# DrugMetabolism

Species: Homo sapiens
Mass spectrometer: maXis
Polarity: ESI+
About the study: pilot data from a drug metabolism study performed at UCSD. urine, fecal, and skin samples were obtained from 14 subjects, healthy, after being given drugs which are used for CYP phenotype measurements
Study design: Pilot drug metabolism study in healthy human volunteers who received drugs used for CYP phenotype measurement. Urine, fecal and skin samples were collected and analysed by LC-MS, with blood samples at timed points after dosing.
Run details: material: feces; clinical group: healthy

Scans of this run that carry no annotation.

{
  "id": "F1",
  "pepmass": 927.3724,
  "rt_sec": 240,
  "mz": [128.0632, 324.2066, 381.1603, 421.2460, 471.0771, 473.0562, 514.9720, 531.9273, 543.2741, 545.0891, 553.0460, 561.1653, 569.5827, 572.7484, 630.9858, 686.2920, 687.3047, 703.1104, 741.5268, 749.3127, 771.0070, 786.3510, 808.2482, 833.5575, 840.4653, 842.0140, 842.0799, 858.7342, 863.2394, 867.3698, 868.3613, 893.0911, 910.2377, 923.0332, 923.5875, 927.3769],
  "rel": [55, 47, 62, 47, 51, 49, 47, 45, 47, 49, 43, 58, 47, 43, 55, 51, 45, 47, 51, 73, 66, 51, 47, 58, 43, 53, 64, 83, 45, 184, 73, 60, 49, 68, 58, 999]
}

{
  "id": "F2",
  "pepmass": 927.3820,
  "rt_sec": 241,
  "mz": [173.1001, 183.1153, 298.1382, 359.0373, 382.9110, 393.0201, 395.0695, 437.1948, 463.3326, 485.2555, 503.9626, 507.2218, 518.6646, 526.2997, 565.2165, 572.3110, 574.4479, 589.5972, 612.2898, 678.6815, 682.7087, 703.1985, 742.4763, 808.3476, 809.3165, 812.0969, 846.3821, 850.7654, 863.1013, 866.7535, 867.3609, 867.4445, 867.9420, 868.3609, 904.7221, 927.3810],
  "rel": [39, 41, 37, 55, 50, 39, 46, 59, 59, 43, 45, 43, 41, 48, 41, 48, 54, 48, 45, 64, 46, 39, 52, 41, 41, 43, 39, 41, 50, 59, 202, 43, 43, 145, 45, 999]
}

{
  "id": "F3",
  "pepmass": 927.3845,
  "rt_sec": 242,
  "mz": [209.0877, 230.1085, 233.1326, 248.1459, 249.0428, 263.1796, 366.2247, 368.9304, 406.8461, 478.1153, 507.2167, 646.5673, 656.3961, 664.1259, 694.7448, 696.2546, 696.9803, 705.1179, 718.4367, 721.3568, 747.3287, 775.0985, 783.9416, 807.2918, 807.3931, 808.9515, 809.1293, 850.4645, 853.0860, 859.0151, 867.3643, 868.0323, 880.4528, 884.1996, 889.5275, 927.3805],
  "rel": [109, 88, 84, 77, 70, 77, 77, 77, 77, 70, 70, 91, 81, 98, 109, 84, 116, 74, 70, 74, 208, 144, 95, 77, 91, 74, 81, 91, 77, 77, 271, 84, 74, 84, 81, 999]
}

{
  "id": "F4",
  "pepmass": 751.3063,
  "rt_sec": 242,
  "mz": [129.0529, 191.1313, 275.0927, 325.2013, 338.1065, 389.0411, 410.1622, 432.0053, 433.2436, 435.1654, 437.1927, 438.1821, 439.2296, 457.2206, 464.1851, 469.0557, 500.2179, 509.3257, 512.9409, 540.2375, 568.1443, 624.9795, 632.9420, 657.9330, 669.1932, 679.0853, 682.0000, 689.0991, 693.4615, 695.6739, 707.6271, 709.6091, 712.0778, 735.4321, 744.1129, 747.4968],
  "rel": [55, 45, 48, 59, 52, 40, 97, 78, 50, 45, 999, 176, 67, 52, 43, 43, 57, 52, 48, 55, 43, 55, 55, 43, 55, 43, 57, 62, 57, 59, 71, 45, 50, 43, 76, 48]
}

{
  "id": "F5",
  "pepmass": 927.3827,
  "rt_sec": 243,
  "mz": [163.0767, 194.1045, 209.1309, 221.1336, 239.1578, 351.1622, 365.2150, 425.2397, 439.0965, 470.8759, 495.0527, 518.2580, 523.2136, 538.7037, 551.2759, 566.0939, 568.2490, 572.5413, 582.9368, 619.3962, 632.0057, 652.5826, 677.2994, 724.2758, 749.3364, 768.2475, 807.3359, 812.3269, 822.1807, 867.3687, 868.3665, 879.4960, 886.0554, 911.1190, 925.0305, 927.3802],
  "rel": [35, 43, 38, 34, 38, 42, 50, 34, 45, 38, 45, 48, 55, 48, 37, 35, 46, 55, 37, 40, 40, 42, 40, 42, 35, 64, 82, 35, 66, 143, 103, 45, 53, 40, 45, 999]
}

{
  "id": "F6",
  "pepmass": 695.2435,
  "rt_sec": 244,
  "mz": [237.1151, 255.1762, 289.9337, 292.0248, 337.1033, 369.1963, 377.2395, 381.1296, 381.2619, 381.3013, 382.1403, 383.1507, 383.2479, 388.0962, 395.9814, 411.0522, 457.0716, 483.9022, 485.2051, 500.0706, 503.8644, 534.0890, 569.0587, 580.2439, 618.7217, 635.1453, 649.4152, 655.6547, 656.9704, 658.0004, 660.0994, 676.0804, 677.2587, 693.3076, 693.3656, 693.4852],
  "rel": [64, 55, 107, 87, 229, 52, 58, 999, 81, 75, 127, 125, 55, 64, 64, 139, 52, 87, 61, 61, 67, 107, 58, 55, 98, 61, 78, 125, 70, 58, 67, 159, 72, 55, 67, 58]
}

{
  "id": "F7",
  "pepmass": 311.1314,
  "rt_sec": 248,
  "mz": [93.0658, 131.1061, 135.0780, 141.1251, 142.9291, 143.0887, 149.0557, 173.0892, 189.0028, 237.8692, 246.0782, 249.1341, 249.2183, 251.0921, 271.1431, 275.1979, 277.2447, 293.1950, 311.1284],
  "rel": [55, 64, 69, 61, 185, 53, 55, 66, 91, 44, 69, 58, 133, 64, 44, 50, 50, 122, 999]
}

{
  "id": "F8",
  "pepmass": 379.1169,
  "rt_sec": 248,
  "mz": [111.0377, 133.9841, 149.0066, 163.0791, 250.9170, 251.1670, 263.1431, 267.1946, 272.2294, 301.0573, 306.9945, 311.1314, 319.9998, 325.9839, 327.9941, 345.2419, 349.1802, 359.2961, 360.7300, 377.2665, 379.1220],
  "rel": [56, 77, 85, 48, 53, 93, 48, 59, 88, 80, 69, 218, 43, 69, 59, 45, 59, 59, 75, 43, 999]
}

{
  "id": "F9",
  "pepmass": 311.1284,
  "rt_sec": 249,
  "mz": [109.0992, 111.0783, 137.1371, 142.9365, 144.9304, 149.0529, 151.0636, 160.9369, 165.0456, 172.1236, 197.1534, 203.1252, 249.0837, 260.8584, 291.1993, 293.2476, 294.2079, 295.2188, 308.8690, 309.1698, 311.1301],
  "rel": [110, 67, 46, 326, 51, 60, 55, 64, 46, 51, 53, 37, 39, 44, 53, 37, 51, 44, 44, 78, 999]
}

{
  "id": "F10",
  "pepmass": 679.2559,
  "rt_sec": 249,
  "mz": [181.0946, 282.9944, 283.0345, 309.2372, 337.1040, 338.1093, 363.1750, 363.2160, 365.1375, 365.2254, 366.1414, 366.2223, 367.1433, 387.0612, 469.0363, 492.0042, 564.3582, 619.2343, 620.2232, 635.2046, 636.1972, 636.3053, 637.2048, 639.2151, 676.1971],
  "rel": [21, 23, 75, 23, 550, 106, 28, 28, 999, 24, 289, 25, 54, 31, 29, 23, 24, 58, 24, 92, 72, 20, 51, 34, 21]
}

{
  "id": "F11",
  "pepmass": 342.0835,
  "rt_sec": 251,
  "mz": [105.0314, 106.0333, 149.0585, 150.0624, 151.0630, 163.0744, 182.9740, 194.9752, 196.9543, 200.9828, 208.9530, 212.9853, 220.9902, 239.0001, 239.9981, 265.0159, 266.0157, 267.0135, 268.0162, 281.0277, 282.0313, 283.0266, 284.0319, 285.0323, 340.1127, 342.0801],
  "rel": [762, 72, 999, 91, 39, 89, 28, 59, 25, 44, 33, 103, 77, 216, 21, 281, 60, 31, 26, 64, 22, 760, 140, 73, 124, 109]
}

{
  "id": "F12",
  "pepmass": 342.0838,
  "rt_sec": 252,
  "mz": [81.0303, 86.9491, 102.9435, 105.0309, 106.0325, 149.0595, 150.0296, 150.0631, 163.0751, 182.9728, 196.9532, 197.0176, 200.9772, 204.9749, 212.9843, 214.9845, 219.1265, 220.9902, 239.0007, 240.0017, 263.0269, 265.0150, 281.0323, 282.0339, 283.0267, 284.0259, 285.0255, 287.0192, 294.1232, 317.0006, 338.1293, 340.1139, 342.0823],
  "rel": [36, 20, 27, 999, 27, 800, 21, 126, 171, 56, 31, 27, 20, 20, 135, 29, 24, 21, 145, 24, 34, 304, 43, 32, 864, 141, 57, 44, 20, 24, 30, 104, 334]
}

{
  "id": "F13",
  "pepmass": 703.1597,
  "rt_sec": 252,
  "mz": [89.0527, 197.0132, 267.0536, 334.0890, 364.1282, 375.0996, 387.1794, 388.1504, 389.0464, 390.0174, 390.2143, 391.0466, 393.2264, 406.0910, 407.0557, 408.0606, 409.0561, 410.0537, 411.0411, 413.1464, 430.0707, 432.0778, 436.9963, 495.1290, 518.1000, 701.1357, 703.1533],
  "rel": [22, 27, 55, 27, 22, 24, 30, 22, 298, 27, 28, 75, 26, 32, 999, 136, 372, 48, 28, 22, 26, 30, 22, 23, 24, 20, 56]
}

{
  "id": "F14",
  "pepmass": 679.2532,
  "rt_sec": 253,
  "mz": [337.1041, 338.1110, 364.1126, 365.1379, 365.2264, 365.3173, 366.1414, 659.3876, 677.3425],
  "rel": [421, 145, 20, 999, 28, 37, 117, 26, 22]
}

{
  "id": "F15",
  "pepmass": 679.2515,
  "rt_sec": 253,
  "mz": [131.0853, 166.9894, 181.1004, 198.9421, 261.0339, 319.0582, 337.0612, 337.1047, 338.0534, 338.1142, 355.1718, 362.4257, 363.0946, 365.1349, 366.1437, 367.1411, 367.2483, 373.0726, 389.9738, 402.9361, 418.9254, 437.0700, 461.3039, 469.0519, 476.9946, 483.1977, 504.9849, 518.6102, 567.0941, 578.9980, 614.9942, 622.0303, 628.5862, 635.0375, 641.2494, 650.5394],
  "rel": [41, 28, 24, 33, 24, 38, 48, 540, 33, 160, 38, 27, 42, 999, 149, 85, 30, 27, 34, 30, 27, 27, 45, 27, 27, 27, 25, 30, 27, 29, 28, 54, 45, 27, 38, 28]
}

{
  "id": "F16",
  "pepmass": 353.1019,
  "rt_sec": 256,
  "mz": [151.0911, 233.0793, 234.0821, 253.1164, 266.0200, 331.3001, 351.1757, 353.1024],
  "rel": [26, 999, 102, 23, 26, 31, 22, 674]
}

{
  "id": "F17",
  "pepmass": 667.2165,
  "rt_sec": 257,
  "mz": [133.0832, 144.0757, 224.1207, 233.0889, 269.1558, 293.1768, 298.0722, 337.1056, 337.2355, 338.1062, 339.1064, 339.2537, 350.1734, 351.1767, 352.2207, 353.1004, 354.1058, 361.8098, 365.1464, 367.1821, 372.1834, 373.2265, 394.9101, 419.2755, 467.7554, 479.1273, 481.2610, 511.1792, 528.2918, 561.4659, 561.6915, 579.1091, 657.5786, 664.2927, 665.2120, 665.4099],
  "rel": [31, 34, 21, 28, 31, 34, 22, 999, 23, 231, 56, 38, 23, 34, 23, 109, 55, 23, 40, 22, 26, 40, 21, 21, 41, 23, 34, 30, 23, 31, 31, 22, 24, 21, 22, 28]
}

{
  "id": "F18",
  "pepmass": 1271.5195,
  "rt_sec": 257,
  "mz": [227.1619, 337.1066, 341.2470, 351.1340, 390.2393, 404.8338, 469.2831, 501.1458, 558.4975, 566.2761, 622.0339, 717.5607, 728.8942, 750.9023, 755.7960, 835.0840, 850.7283, 898.9768, 902.6792, 937.4050, 948.0743, 997.1164, 1044.3767, 1060.8749, 1125.8976, 1151.4403, 1152.3453, 1185.9408, 1210.6594, 1214.4934, 1220.9474, 1231.5354, 1267.1772, 1267.9969, 1268.4082, 1271.5360],
  "rel": [47, 100, 47, 52, 74, 45, 38, 66, 47, 64, 38, 66, 38, 50, 45, 55, 43, 45, 45, 40, 74, 57, 52, 52, 55, 47, 64, 62, 52, 47, 50, 74, 40, 40, 50, 999]
}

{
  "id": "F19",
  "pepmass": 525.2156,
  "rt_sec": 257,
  "mz": [89.0702, 107.0843, 127.1052, 145.0989, 146.0915, 163.0710, 191.0771, 211.1365, 216.1667, 221.1314, 251.0245, 263.1973, 279.1618, 289.2190, 301.1760, 305.1089, 307.1292, 352.1754, 352.9391, 357.0632, 403.1919, 411.0499, 427.0030, 447.3452, 449.2296, 457.1927, 459.3072, 463.6964, 469.1852, 475.2176, 481.0413, 513.0889, 523.1896, 525.2098],
  "rel": [81, 66, 60, 48, 78, 81, 60, 54, 69, 95, 69, 48, 69, 54, 83, 57, 72, 63, 75, 57, 69, 51, 57, 51, 57, 48, 66, 69, 48, 54, 131, 81, 89, 999]
}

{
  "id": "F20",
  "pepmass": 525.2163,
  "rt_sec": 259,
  "mz": [85.0609, 133.0865, 136.0558, 156.9822, 175.1473, 197.0167, 247.1916, 253.0764, 256.1594, 281.1426, 305.1080, 306.0935, 306.9903, 314.0974, 314.1497, 339.2128, 353.1460, 361.1736, 403.1805, 406.3726, 414.0265, 417.0055, 441.0844, 447.2018, 449.1626, 461.0017, 461.2830, 463.9589, 464.2166, 465.1478, 477.2458, 499.0261, 522.2550, 523.3052, 523.4189, 525.2117],
  "rel": [90, 42, 85, 56, 64, 81, 64, 71, 51, 44, 81, 59, 44, 54, 44, 49, 44, 66, 44, 44, 54, 54, 105, 54, 73, 78, 83, 44, 73, 71, 44, 88, 71, 68, 44, 999]
}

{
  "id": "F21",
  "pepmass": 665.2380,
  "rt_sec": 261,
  "mz": [204.1804, 213.0561, 256.1859, 308.1338, 308.1708, 315.0194, 331.3089, 337.1044, 337.1956, 338.1089, 351.1205, 351.8298, 352.1224, 353.1299, 354.1237, 357.1502, 413.9382, 417.0799, 423.2840, 429.0635, 471.2635, 493.7102, 494.2077, 564.2620, 569.0623, 571.2526, 572.7472, 575.7148, 594.5641, 596.9350, 607.2270, 611.5309, 622.0374, 641.3860, 659.3579, 663.4324],
  "rel": [37, 27, 27, 34, 40, 28, 30, 862, 51, 162, 999, 28, 270, 71, 25, 30, 27, 28, 48, 38, 32, 32, 34, 30, 35, 40, 40, 34, 41, 27, 28, 65, 45, 31, 52, 38]
}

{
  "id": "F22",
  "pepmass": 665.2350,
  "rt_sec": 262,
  "mz": [125.0886, 141.0518, 156.0259, 217.0474, 254.8734, 265.1015, 283.0260, 332.2076, 337.1057, 338.1062, 351.1203, 352.1228, 357.1503, 365.1199, 366.0358, 367.9997, 428.7067, 431.9722, 446.7081, 466.3696, 475.2369, 485.1819, 504.3183, 521.9119, 580.0417, 599.1201, 602.0489, 623.2948, 624.0020, 638.3743, 641.3775, 647.3220, 663.3105, 663.4314, 663.4584, 663.7009],
  "rel": [34, 29, 35, 32, 46, 28, 29, 43, 999, 135, 763, 381, 29, 31, 28, 38, 31, 29, 40, 40, 31, 28, 41, 35, 32, 34, 34, 31, 41, 31, 43, 32, 34, 59, 66, 29]
}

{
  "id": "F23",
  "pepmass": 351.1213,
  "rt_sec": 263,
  "mz": [105.0322, 149.0569, 220.9374, 269.0829, 303.1783, 306.0634, 313.0676, 317.2900, 347.2059, 349.1882, 351.1236],
  "rel": [81, 68, 43, 53, 58, 55, 53, 45, 68, 126, 999]
}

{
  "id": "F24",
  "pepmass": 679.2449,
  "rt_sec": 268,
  "mz": [337.1062, 338.1080, 339.1112, 365.0779, 365.1365, 366.1401],
  "rel": [999, 224, 24, 22, 567, 114]
}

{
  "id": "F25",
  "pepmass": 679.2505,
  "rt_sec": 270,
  "mz": [177.1148, 221.1390, 337.1052, 338.1078, 339.1091, 365.1383, 366.1396, 677.4132],
  "rel": [26, 26, 999, 202, 33, 579, 115, 28]
}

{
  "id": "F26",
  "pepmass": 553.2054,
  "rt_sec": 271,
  "mz": [133.0856, 137.0442, 149.0575, 164.1060, 177.0890, 185.0990, 247.2053, 249.0963, 277.0936, 324.2624, 333.0906, 387.1027, 405.9300, 490.5717, 512.5146, 540.8090, 544.3115, 550.3147, 550.8060, 550.9731, 551.0316, 551.0603, 551.3193, 551.3531, 551.4124, 551.5798, 551.6514, 553.2045],
  "rel": [48, 30, 52, 42, 32, 44, 42, 40, 30, 31, 99, 58, 68, 42, 31, 40, 44, 47, 42, 62, 45, 52, 71, 61, 34, 195, 91, 999]
}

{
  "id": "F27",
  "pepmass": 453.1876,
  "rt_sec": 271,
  "mz": [145.1175, 154.0366, 156.0706, 156.9844, 163.1362, 178.1056, 207.0574, 264.2451, 273.0584, 283.2244, 319.2238, 331.1538, 352.7823, 391.3068, 401.1073, 407.9925, 410.0520, 411.1276, 413.2139, 414.2969, 425.0887, 431.2361, 436.3152, 437.3448, 439.3689, 450.2795, 451.1917, 451.2668, 451.3128, 453.1879],
  "rel": [63, 90, 87, 70, 90, 100, 84, 77, 87, 70, 63, 67, 84, 60, 100, 84, 60, 74, 63, 67, 97, 63, 70, 100, 77, 60, 74, 53, 100, 999]
}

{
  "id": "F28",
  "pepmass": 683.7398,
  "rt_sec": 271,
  "mz": [87.0386, 89.0556, 117.1054, 133.0792, 144.0776, 166.0807, 185.0114, 235.1666, 236.1235, 301.8413, 317.2074, 333.2103, 337.1015, 338.1102, 355.2305, 365.1347, 365.1741, 366.1396, 399.1857, 438.3282, 473.4559, 478.1045, 539.2806, 591.6387, 628.0680, 638.9940, 644.2775, 644.3607, 673.3619, 676.0931, 676.4073, 680.4639, 681.3926, 681.7462, 682.0835, 683.7338],
  "rel": [109, 164, 93, 233, 177, 90, 115, 96, 102, 96, 93, 205, 136, 313, 102, 282, 115, 509, 96, 105, 177, 93, 90, 105, 87, 99, 102, 109, 90, 195, 105, 121, 161, 468, 465, 999]
}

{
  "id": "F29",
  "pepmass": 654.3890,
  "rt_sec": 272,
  "mz": [89.0575, 124.0781, 133.0823, 177.1108, 232.1311, 311.2050, 337.1059, 337.2079, 338.1086, 339.1001, 411.8693, 479.0129, 645.4164, 651.3265, 652.3152, 652.4014, 652.7147, 654.3832],
  "rel": [40, 32, 24, 27, 37, 26, 999, 22, 322, 32, 28, 28, 23, 53, 39, 52, 32, 402]
}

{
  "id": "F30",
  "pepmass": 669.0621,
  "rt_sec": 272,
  "mz": [89.0590, 102.0626, 117.0872, 131.0696, 133.0847, 144.0774, 171.9045, 177.1094, 210.1197, 232.1285, 243.1501, 254.1537, 291.2396, 311.1990, 333.1978, 353.1750, 399.2543, 407.1954, 525.2979, 559.2850, 599.0427, 624.7001, 646.7302, 659.2275, 659.3952, 661.4063, 661.7469, 664.0135, 666.4304, 666.7253, 667.0748, 667.1422, 667.4037, 669.0616],
  "rel": [77, 31, 31, 30, 154, 77, 29, 68, 58, 107, 25, 29, 44, 32, 30, 25, 34, 55, 24, 25, 26, 41, 25, 30, 28, 72, 34, 28, 46, 83, 136, 26, 322, 999]
}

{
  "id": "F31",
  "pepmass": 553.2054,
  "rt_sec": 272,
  "mz": [89.0531, 106.0442, 124.0752, 133.0873, 166.0801, 166.1022, 177.1127, 186.1569, 210.1154, 221.1351, 227.8006, 239.2232, 287.1354, 333.0957, 334.0909, 355.2225, 373.1448, 388.3105, 403.1526, 431.1712, 446.0408, 496.2586, 517.2345, 521.7268, 530.0634, 531.0521, 545.3010, 550.3130, 550.3442, 550.6476, 550.9100, 550.9879, 551.3215, 551.5660, 551.6577, 553.2066],
  "rel": [33, 21, 25, 39, 24, 25, 30, 36, 30, 21, 24, 23, 24, 49, 21, 22, 24, 87, 35, 33, 25, 36, 24, 28, 23, 21, 23, 26, 36, 27, 24, 24, 326, 86, 158, 999]
}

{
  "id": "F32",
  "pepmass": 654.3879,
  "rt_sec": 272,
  "mz": [85.0991, 89.0565, 117.0903, 127.1455, 133.0850, 144.0753, 159.1194, 166.0923, 177.1150, 188.1006, 221.1232, 243.1460, 275.1576, 279.8316, 291.2334, 311.1960, 335.1691, 337.1073, 337.2033, 338.1088, 353.1801, 355.2263, 363.1844, 365.1429, 399.2517, 495.2546, 639.7136, 646.7090, 647.0555, 647.8464, 651.3221, 652.0475, 652.3902, 652.7367, 654.3848],
  "rel": [58, 37, 23, 20, 49, 56, 27, 54, 71, 35, 31, 41, 24, 27, 38, 49, 30, 362, 33, 101, 37, 27, 25, 20, 23, 22, 20, 22, 23, 21, 49, 65, 84, 110, 999]
}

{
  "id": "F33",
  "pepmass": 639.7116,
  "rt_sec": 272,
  "mz": [89.0572, 124.0801, 133.0841, 165.0920, 166.0921, 177.1125, 188.0997, 199.0919, 210.1223, 221.1191, 221.1378, 247.2064, 270.1646, 287.1437, 291.2312, 297.1649, 311.1975, 324.1929, 335.2405, 337.0972, 338.1131, 365.1339, 366.1375, 435.2747, 557.2969, 636.4341, 637.2816, 637.3680, 637.7123, 637.7711, 638.0546, 639.7103],
  "rel": [59, 32, 266, 51, 78, 72, 46, 49, 33, 34, 55, 37, 31, 45, 42, 36, 38, 36, 33, 30, 42, 37, 30, 39, 31, 88, 32, 194, 186, 31, 156, 999]
}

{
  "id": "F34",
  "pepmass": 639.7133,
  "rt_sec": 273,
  "mz": [89.0561, 124.0778, 127.1467, 133.0844, 144.0758, 146.0908, 166.0897, 168.1049, 177.1096, 188.1008, 210.1161, 232.1280, 248.1317, 276.1591, 291.2307, 292.1570, 311.7086, 315.1938, 331.6760, 355.2310, 362.2285, 375.2233, 407.2057, 451.2288, 590.0150, 632.3823, 636.7161, 637.3679, 637.7151, 638.0436, 639.7097],
  "rel": [47, 28, 23, 115, 68, 31, 61, 28, 90, 56, 24, 36, 30, 34, 25, 24, 20, 21, 21, 24, 25, 31, 38, 33, 22, 25, 25, 159, 207, 93, 999]
}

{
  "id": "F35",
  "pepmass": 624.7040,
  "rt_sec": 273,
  "mz": [540.0063, 622.0289, 623.0310, 624.7000],
  "rel": [41, 999, 170, 128]
}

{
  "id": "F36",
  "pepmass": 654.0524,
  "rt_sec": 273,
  "mz": [80.0465, 89.0528, 124.0795, 133.0840, 165.0814, 177.1143, 188.1082, 199.1268, 218.1264, 221.1368, 253.1440, 279.8290, 287.2547, 292.2335, 309.1878, 311.7059, 333.2220, 337.0990, 337.2073, 338.1100, 349.1866, 353.2166, 355.2207, 362.1285, 406.8932, 407.2106, 408.2547, 451.2393, 495.2561, 539.2867, 635.6864, 646.7336, 651.3282, 652.0392, 652.3879, 654.0490],
  "rel": [27, 35, 58, 146, 36, 44, 50, 34, 35, 36, 31, 32, 27, 27, 32, 34, 28, 58, 30, 27, 31, 30, 38, 33, 31, 28, 28, 41, 55, 32, 39, 27, 27, 60, 153, 999]
}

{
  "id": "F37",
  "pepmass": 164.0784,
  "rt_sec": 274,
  "mz": [91.0495, 105.0313, 106.0349, 119.0905, 164.0787],
  "rel": [30, 999, 150, 20, 484]
}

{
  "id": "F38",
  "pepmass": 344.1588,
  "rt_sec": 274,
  "mz": [105.0309, 163.0747, 164.0778],
  "rel": [118, 999, 105]
}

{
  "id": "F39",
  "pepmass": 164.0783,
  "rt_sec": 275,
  "mz": [91.0517, 105.0313, 106.0347, 164.0792],
  "rel": [23, 999, 110, 458]
}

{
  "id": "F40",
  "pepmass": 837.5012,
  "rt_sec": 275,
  "mz": [102.0666, 131.0673, 133.0830, 134.0875, 144.0748, 147.0818, 155.0999, 166.0940, 177.1132, 188.1045, 221.1377, 232.1326, 247.2085, 248.2146, 265.1615, 267.1764, 276.1626, 291.2385, 309.2010, 353.2233, 365.1356, 428.2756, 495.2565, 771.4395, 783.8502, 790.0051, 805.4988, 815.4819, 826.5018, 827.0081, 833.5433, 834.0164, 834.4908, 835.0166, 835.5209, 837.4991],
  "rel": [14, 14, 42, 10, 13, 11, 12, 25, 32, 11, 19, 18, 18, 11, 21, 11, 15, 24, 12, 12, 9, 10, 16, 14, 9, 10, 14, 11, 19, 11, 9, 9, 38, 147, 101, 999]
}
